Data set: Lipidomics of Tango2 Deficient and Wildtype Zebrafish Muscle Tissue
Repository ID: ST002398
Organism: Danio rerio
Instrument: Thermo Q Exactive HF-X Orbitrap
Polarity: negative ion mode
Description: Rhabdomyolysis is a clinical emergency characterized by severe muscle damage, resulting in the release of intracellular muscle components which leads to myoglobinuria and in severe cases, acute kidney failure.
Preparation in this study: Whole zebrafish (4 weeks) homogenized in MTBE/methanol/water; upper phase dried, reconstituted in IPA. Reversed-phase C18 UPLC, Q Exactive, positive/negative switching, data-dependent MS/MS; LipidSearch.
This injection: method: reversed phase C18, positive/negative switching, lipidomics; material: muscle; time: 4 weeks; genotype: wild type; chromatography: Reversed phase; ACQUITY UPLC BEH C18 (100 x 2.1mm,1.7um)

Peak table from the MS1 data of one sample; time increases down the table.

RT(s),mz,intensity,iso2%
763,910.1435,2.9e5,-
763,367.0356,2.3e5,-
765,672.6317,1.5e6,-
765,718.6414,1.3e6,-
765,891.8410,7.8e5,-
765,744.5952,6.2e5,-
765,905.8573,6.0e5,-
765,521.5315,5.3e5,-
765,875.8463,5.2e5,-
765,461.0034,3.7e5,-
765,789.7363,3.7e5,-
765,915.8798,3.5e5,-
765,929.8549,3.4e5,-
765,705.6793,2.9e5,-
766,836.7017,3.1e6,15
766,882.7062,2.5e6,-
766,549.5630,2.1e6,-
766,218.8807,1.2e6,-
766,903.8412,6.0e5,-
766,207.1390,5.6e5,-
766,906.6997,4.8e5,-
766,878.5986,3.5e5,-
766,440.9969,3.4e5,-
766,734.5968,2.5e5,-
766,383.0140,2.3e5,-
767,745.4663,2.9e6,63
767,364.3595,1.0e6,-
767,638.6117,9.1e5,-
767,984.7490,5.3e5,-
767,945.8900,4.9e5,-
767,932.8765,4.4e5,-
767,770.6114,3.9e5,-
767,397.2271,2.8e5,-
769,692.6591,1.7e6,-
769,868.6819,8.9e5,-
769,738.6639,6.6e5,-
769,866.7144,5.3e5,-
769,878.5002,3.5e5,-
769,858.5319,3.1e5,-
770,928.7036,2.4e6,-
